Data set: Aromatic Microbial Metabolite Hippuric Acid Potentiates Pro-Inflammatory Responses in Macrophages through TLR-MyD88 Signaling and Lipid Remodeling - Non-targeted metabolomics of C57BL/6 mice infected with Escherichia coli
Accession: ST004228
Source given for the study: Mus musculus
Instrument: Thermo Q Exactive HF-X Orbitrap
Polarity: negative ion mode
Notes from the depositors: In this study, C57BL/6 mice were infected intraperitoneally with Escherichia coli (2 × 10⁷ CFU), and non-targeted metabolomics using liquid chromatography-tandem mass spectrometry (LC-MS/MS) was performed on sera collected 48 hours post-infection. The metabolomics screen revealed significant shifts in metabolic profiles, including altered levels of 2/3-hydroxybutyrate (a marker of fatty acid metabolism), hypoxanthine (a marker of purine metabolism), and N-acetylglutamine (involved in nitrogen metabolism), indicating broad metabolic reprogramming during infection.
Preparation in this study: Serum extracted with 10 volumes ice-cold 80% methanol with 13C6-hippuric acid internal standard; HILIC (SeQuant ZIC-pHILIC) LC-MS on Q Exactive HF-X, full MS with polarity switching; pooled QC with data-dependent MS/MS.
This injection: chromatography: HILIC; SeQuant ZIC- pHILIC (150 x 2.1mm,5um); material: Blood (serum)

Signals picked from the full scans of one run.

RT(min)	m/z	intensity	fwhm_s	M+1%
15.84	514.8123	1.1e5	5	-
15.84	461.8302	1.1e5	6	-
15.84	488.8307	1.1e5	7	-
15.84	700.0820	1.0e5	5	-
15.86	115.0763	4.0e6	27	-
15.86	129.0920	2.3e6	42	-
15.86	664.7609	5.0e5	8	-
15.86	594.7966	1.4e5	10	-
15.88	140.9781	3.6e6	5	-
15.88	218.9206	2.9e6	7	-
15.88	78.9590	9.7e5	27	-
15.88	647.4398	2.3e5	8	-
15.90	93.0345	5.3e6	46	-
15.90	143.1077	4.8e6	9	-
15.90	84.0091	2.5e6	33	-
15.90	638.7792	9.0e5	22	-
15.90	691.7614	7.3e5	20	-
15.90	700.7621	5.8e5	6	-
15.90	658.7755	5.4e5	28	-
15.90	797.7261	4.8e5	23	-
15.90	665.4401	4.3e5	26	-
15.90	744.7440	4.3e5	26	-
15.90	236.9186	2.5e5	29	-
15.90	156.9432	2.0e5	16	-
15.90	817.7236	1.9e5	10	-
15.90	586.2989	1.6e5	5	-
15.90	753.4047	1.4e5	6	-
15.92	121.0294	4.0e6	28	-
15.92	87.0451	3.4e6	20	-
15.92	678.7709	2.2e5	9	-
15.92	850.7077	1.6e5	8	-
15.92	659.2776	1.1e5	6	-
15.94	157.1233	5.0e6	35	-
15.94	784.7358	2.5e5	6	-
15.94	701.0962	2.4e5	10	-
15.94	771.4046	2.1e5	9	-
15.94	129.9756	1.3e5	8	-
15.94	240.8878	1.2e5	4	-
15.95	80.0117	5.1e6	7	-
15.95	86.9746	1.8e6	3	-
15.95	764.7402	4.5e5	22	-
15.95	802.7357	3.6e5	8	-
15.95	166.9531	2.5e5	4	-
15.95	205.1597	2.3e5	211	-
15.95	117.0920	2.0e5	200	-
15.95	772.2463	1.9e5	6	-
15.95	855.3790	1.8e5	6	-
15.97	630.1182	3.0e5	11	-
15.97	198.9429	2.1e5	15	-
15.97	91.0400	2.0e5	7	-
15.97	146.0247	2.0e5	123	-
15.99	143.1076	4.3e6	20	-
15.99	218.9206	3.9e6	26	-
15.99	236.9312	2.3e6	31	-
15.99	188.9433	4.0e5	8	-
15.99	409.8671	3.0e5	9	-
15.99	261.1498	2.6e5	7	-
15.99	103.0400	2.5e5	8	-
16.01	124.0014	1.9e6	23	-
16.01	683.4406	9.6e5	19	-
16.01	342.8953	5.5e5	23	-
16.01	191.9502	5.3e5	19	-
16.01	302.9030	5.3e5	23	-
16.01	162.9652	4.6e5	4	-
16.01	643.4490	4.0e5	6	-
16.01	817.3992	3.2e5	7	-
16.01	280.8949	3.1e5	22	-
16.01	85.0291	2.9e5	11	-
16.01	454.8527	2.9e5	15	-
16.01	568.8330	2.6e5	12	-
16.01	806.7255	2.3e5	12	-
16.01	166.9606	2.2e5	8	-
16.01	208.9541	1.9e5	11	-
16.01	221.1184	1.9e5	11	-
16.01	229.9436	1.8e5	4	-
16.01	162.9219	1.7e5	9	-
16.03	87.0451	3.5e6	12	-
16.03	296.9078	1.4e6	18	-
16.03	250.9398	1.2e6	19	-
16.03	294.8928	6.3e5	8	-
16.03	767.4145	5.2e5	20	-
16.03	895.3690	3.2e5	9	-
16.03	931.6938	3.0e5	18	-
16.03	336.8890	2.7e5	20	-
16.03	309.8945	2.5e5	6	-
16.03	188.9599	2.3e5	10	-
16.03	276.9110	2.3e5	28	-
16.03	163.5673	2.2e5	7	-
16.03	162.9506	2.2e5	6	-
16.03	124.9831	2.1e5	16	-
16.03	166.9749	1.6e5	13	-
16.03	161.9519	1.5e5	10	-
16.05	426.8495	2.7e6	19	-
16.05	368.8842	2.0e6	13	-
16.05	162.9559	1.6e6	11	-
16.05	552.8106	8.3e5	25	-
16.05	123.9707	8.0e5	23	-
16.05	521.8233	7.9e5	18	-
16.05	270.9287	7.9e5	17	-
16.05	188.9339	7.7e5	7	-
16.05	188.9440	6.6e5	19	-
16.05	642.7785	6.3e5	19	-
16.05	400.8831	5.9e5	9	-
16.05	334.9076	5.9e5	10	-
16.05	789.4049	5.7e5	15	-
16.05	185.9713	5.7e5	20	-
16.05	294.9127	5.4e5	17	-
16.05	547.8285	5.3e5	16	-
16.05	648.1186	4.6e5	9	-
16.05	404.8698	4.0e5	16	-
16.05	374.3691	3.9e5	10	-
16.05	666.7820	3.9e5	18	-
16.05	162.9527	3.8e5	16	-
16.05	482.8711	3.5e5	16	-
16.05	188.9320	3.3e5	15	-
16.05	228.9188	2.7e5	17	-
16.05	842.0484	2.1e5	13	-
16.05	99.0440	1.7e5	23	-
16.05	122.9746	1.4e5	15	-
16.07	202.9526	3.9e6	18	-
16.07	632.7935	3.5e6	15	12
16.07	453.8504	3.5e6	15	-
16.07	298.9055	1.9e6	23	-
16.07	536.8139	1.9e6	19	-
16.07	228.9574	1.3e6	11	-
16.07	280.9210	9.4e5	29	-
16.07	560.3162	7.6e5	16	-
16.07	162.9546	7.4e5	12	-
16.07	228.9229	5.9e5	10	-
16.07	182.9886	4.9e5	19	-
16.07	162.9441	4.8e5	19	-
16.07	257.9222	4.7e5	15	-
16.07	82.9744	4.2e5	12	-
16.07	386.8595	4.1e5	21	-
16.07	468.8555	4.0e5	13	-
16.07	355.9016	3.4e5	9	-
16.07	447.3478	3.3e5	20	-
16.07	719.0960	2.7e5	12	-
16.07	162.9711	2.7e5	8	-
16.07	792.7429	2.6e5	8	-
16.07	169.9682	2.5e5	21	-
16.07	241.9216	2.4e5	6	-
16.07	348.8939	2.3e5	9	-
16.07	100.0016	2.2e5	19	-
16.09	314.9001	4.1e6	15	-
16.09	348.3875	3.4e6	16	53
16.09	738.7585	2.1e6	16	17
16.09	771.7441	1.4e6	16	-
16.09	162.9565	1.4e6	16	-
16.09	732.0928	9.0e5	15	-
16.09	400.8523	7.8e5	13	-
16.09	146.9796	7.5e5	18	-
16.09	294.8942	7.3e5	15	-
16.09	499.8283	6.8e5	18	-
16.09	303.9090	6.0e5	12	-
16.09	162.9762	5.8e5	12	-
16.09	719.2636	5.0e5	17	92
16.09	166.9530	4.7e5	8	-
16.09	908.7074	3.8e5	11	-
16.09	627.7877	3.2e5	26	-
16.09	356.8851	3.1e5	12	-
16.09	267.9033	2.7e5	10	-
16.09	334.9455	2.6e5	12	-
16.09	468.8408	2.6e5	15	-
16.09	294.9442	2.6e5	17	-
16.09	151.9576	2.6e5	21	-
16.09	122.9782	2.3e5	11	-
16.09	352.8944	2.0e5	15	-
16.10	401.3697	3.8e6	13	-
16.10	145.9834	3.5e6	22	-
16.10	373.8674	3.3e6	18	7
16.10	393.8636	3.3e6	17	-
16.10	430.8492	2.7e6	21	-
16.10	340.8815	2.5e6	17	-
16.10	246.9424	1.5e6	17	-
16.10	585.7966	1.1e6	11	-
16.10	287.8994	1.0e6	17	-
16.10	654.7891	9.6e5	15	-
16.10	83.7258	8.0e5	17	-
16.10	73.7275	7.1e5	17	-
16.10	389.8772	6.6e5	10	-
16.10	454.3523	6.4e5	8	-
16.10	532.8141	5.8e5	13	-
16.10	877.7091	5.2e5	19	-
16.10	186.9722	4.6e5	18	-
16.10	86.9724	4.3e5	16	-
16.10	363.8864	4.0e5	15	-
16.10	315.4014	3.6e5	16	-
16.10	462.8686	3.6e5	16	-
16.10	99.0063	3.4e5	18	-
16.10	838.0575	3.2e5	9	-
16.10	91.9724	3.1e5	16	-
16.10	714.0927	3.0e5	26	-
16.10	508.8473	2.7e5	10	-
16.10	527.3308	2.6e5	11	-
16.10	126.7095	2.6e5	12	-
16.10	68.0906	2.6e5	16	-
16.10	126.7107	2.3e5	13	-
16.12	484.8505	4.8e6	15	5
16.12	824.7268	4.8e6	16	10
16.12	579.8113	4.6e6	16	10
16.12	718.7622	4.6e6	17	10
16.12	665.7799	4.1e6	15	-
16.12	685.7758	3.5e6	13	11
16.12	368.3838	3.3e6	12	8
16.12	364.8774	3.1e6	22	-
16.12	356.9041	3.0e6	17	-
16.12	324.8849	2.6e6	25	-
16.12	378.8860	2.4e6	15	-
16.12	479.8318	2.3e6	18	-
16.12	446.8459	2.2e6	18	-
16.12	526.8288	2.1e6	16	-
16.12	470.8418	1.9e6	19	-
16.12	930.6918	1.8e6	15	-
16.12	295.4053	1.7e6	16	-
16.12	320.8857	1.7e6	19	-
16.12	362.8913	1.0e6	17	-
16.12	100.2181	1.0e6	16	-
16.12	83.7250	9.9e5	17	-
16.12	150.9624	9.6e5	20	-
16.12	270.9424	9.3e5	18	-
16.12	420.8644	9.2e5	12	-
16.12	754.0835	8.5e5	16	-
16.12	73.7268	8.4e5	17	-
16.12	100.2191	8.3e5	16	-
16.12	844.7227	8.0e5	11	-
16.12	652.7901	7.7e5	16	-
16.12	164.9779	7.7e5	19	-
16.12	613.2990	7.3e5	16	-
16.12	633.2953	7.1e5	13	57
16.12	590.8152	7.0e5	13	-
16.12	416.8993	6.9e5	16	-
16.12	666.2815	6.4e5	19	-
16.12	686.2775	5.9e5	19	63
16.12	67.2319	4.9e5	18	-
16.12	772.2463	4.5e5	11	-
16.12	601.8061	4.3e5	18	-
16.12	68.0901	3.6e5	12	-
16.12	180.9581	3.6e5	29	-
16.12	739.2603	3.6e5	18	-
16.12	758.7543	3.5e5	13	-
16.12	864.7183	3.5e5	11	-
16.12	110.2163	3.4e5	17	-
16.12	548.8294	3.2e5	16	-
16.12	335.3981	3.0e5	13	-
16.12	128.9804	3.0e5	15	-
16.12	242.9449	2.7e5	18	-
16.12	180.9262	2.5e5	13	-
16.12	153.2010	2.0e5	15	-
16.12	134.9730	2.0e5	19	-
16.14	228.9579	1.4e6	7	-
16.14	256.9268	1.3e6	18	-
16.14	190.9435	1.3e6	18	-
16.14	791.7407	1.1e6	12	-
16.14	204.9706	1.0e6	20	-
16.14	605.7929	8.0e5	13	-
16.14	310.9350	7.8e5	18	-
16.14	297.9145	6.2e5	12	-
16.14	860.0483	5.7e5	10	-
16.14	168.9730	4.0e5	13	-
16.14	754.4181	3.8e5	15	-
16.14	67.2325	3.8e5	18	-
16.14	246.9298	3.7e5	27	-
16.14	91.9716	3.4e5	15	-
16.14	382.8731	3.2e5	11	-
16.14	389.8708	3.2e5	11	-
16.14	341.3832	3.1e5	6	-
16.14	362.8766	3.1e5	15	-
16.14	683.7748	2.6e5	18	-
16.14	321.3870	2.3e5	15	-
16.14	338.8983	1.7e5	9	-
16.16	189.9426	2.3e6	19	-
16.16	190.9549	1.8e6	19	-
16.16	228.9371	1.1e6	17	-
16.16	296.9191	1.1e6	18	-
16.16	162.9632	1.1e6	20	-
16.16	376.9067	8.4e5	15	-
16.16	402.8834	6.7e5	15	-
16.16	85.9859	5.8e5	22	-
16.16	234.9172	4.8e5	15	-
16.16	228.9414	4.7e5	15	-
16.16	802.7362	4.6e5	6	-
16.16	162.9771	4.4e5	9	-
16.16	897.7053	4.4e5	15	-
16.16	711.7577	4.4e5	26	-
16.16	250.9206	4.0e5	15	-
16.16	427.3516	3.8e5	16	-
16.16	140.9656	3.8e5	38	-
16.16	228.9048	3.4e5	13	-
16.16	661.4495	3.3e5	15	-
16.16	736.0836	3.2e5	17	-
16.16	388.8877	3.1e5	15	-
16.16	138.9987	2.7e5	17	-
16.16	274.9260	2.5e5	17	-
16.16	110.2174	2.5e5	18	-
16.16	290.9323	2.4e5	16	-
16.16	760.7532	2.2e5	15	-
16.16	403.8788	2.1e5	15	-
16.16	122.9786	2.1e5	11	-
16.16	286.9225	1.9e5	16	-
16.18	228.9573	1.2e6	8	-
16.18	84.9907	8.3e5	18	-
16.18	580.3132	6.9e5	15	-
16.18	124.9717	6.3e5	20	-
16.18	122.9701	5.6e5	8	-
16.18	162.9655	5.3e5	13	-
16.18	873.3791	5.0e5	11	-
16.18	162.9427	4.4e5	15	-
16.18	167.9913	4.0e5	17	-
16.18	696.7709	3.9e5	20	-
16.18	303.9027	3.3e5	17	-
16.18	264.1606	2.7e5	18	-
16.18	283.9066	2.3e5	15	-
16.18	122.9709	2.0e5	10	-
16.18	278.8998	2.0e5	10	-
16.20	87.0451	3.3e6	28	-
16.20	228.9266	1.0e6	6	-
16.20	231.9426	3.8e5	17	-
16.20	249.1498	2.9e5	9	-
16.20	707.7707	2.7e5	20	-
16.20	230.9475	2.4e5	19	-
16.20	221.1503	1.9e5	11	-
16.20	630.1182	1.9e5	9	-
16.20	163.5675	1.6e5	7	-
16.22	408.8550	1.8e6	11	-
16.22	162.9671	2.6e5	11	-
16.22	394.3655	2.4e5	23	-
16.22	799.7274	2.4e5	7	-
16.22	346.8668	2.0e5	11	-
16.22	746.7458	1.8e5	8	-
16.23	375.8691	1.1e6	11	-
16.23	640.7808	4.5e5	10	-
16.23	409.3565	2.9e5	11	-
16.23	779.7309	2.9e5	6	-
16.23	302.8906	2.8e5	9	-
16.25	138.9414	2.8e6	6	-
16.25	178.9340	2.0e6	6	-
16.25	456.8347	1.5e6	11	-
16.25	355.8729	1.5e6	12	-
16.25	522.8065	8.3e5	12	-
16.25	628.7713	6.7e5	12	-
16.25	284.8984	5.5e5	12	-
16.25	562.7992	4.8e5	12	-
16.25	726.7487	4.4e5	8	-
16.25	256.9180	2.8e5	30	-
16.25	198.9428	1.7e5	13	-
16.25	163.1128	1.2e5	44	-
16.27	350.8702	4.0e6	11	5
16.27	416.8421	3.4e6	13	5
16.27	288.8958	6.0e5	11	-
16.27	620.7846	5.7e5	10	-
16.27	587.7981	5.1e5	10	-
16.27	673.7666	5.0e5	10	-
16.27	693.7634	4.7e5	7	-
16.27	567.8016	4.0e5	12	-
16.27	840.7003	3.1e5	7	-
16.27	500.8244	2.4e5	11	-
16.27	328.8882	1.9e5	10	-
16.27	356.3747	1.7e5	3	-
16.27	613.7802	1.7e5	6	-
16.27	507.8150	1.6e5	10	-
16.27	534.8159	1.4e5	7	-
16.29	310.8777	5.0e6	12	4
16.29	593.7838	2.8e5	9	-
16.29	372.8780	2.0e5	8	-
16.29	666.7625	1.8e5	7	-
16.29	646.7659	1.8e5	13	-
16.29	180.9322	1.7e5	11	-
16.29	670.7634	1.3e5	4	-
16.31	178.9340	2.8e6	5	-
16.31	734.7364	3.5e5	9	-
16.31	681.7535	3.0e5	4	-
16.31	701.7497	2.1e5	4	-
16.31	560.7976	2.0e5	7	-
16.31	629.7729	1.6e5	6	-
16.31	266.9138	1.5e5	12	-
16.33	182.9313	3.7e6	12	2
16.33	86.9747	2.1e6	24	-
16.33	434.8367	4.1e5	8	-
16.33	487.8191	3.6e5	10	-
16.33	454.8330	3.1e5	11	-
16.33	381.8545	3.0e5	10	-
16.33	636.7587	1.9e5	5	-
16.33	469.8241	1.7e5	6	-
16.33	648.7677	1.6e5	8	-
16.33	656.7541	1.2e5	6	-
16.33	407.8360	1.2e5	6	-
16.35	115.0764	4.1e6	12	-
16.35	121.0295	3.7e6	5	-
16.35	78.9591	9.3e5	6	-
16.35	200.9420	8.7e5	14	-
16.35	156.9519	3.9e5	12	-
16.35	409.8379	3.7e5	6	-
16.35	401.8508	3.6e5	11	-
16.35	442.8236	2.9e5	7	-
16.35	462.8203	2.8e5	6	-
16.35	495.8063	2.8e5	6	-
16.35	644.7455	2.4e5	7	-
16.35	161.9575	2.4e5	14	-
16.35	222.9239	2.1e5	12	-
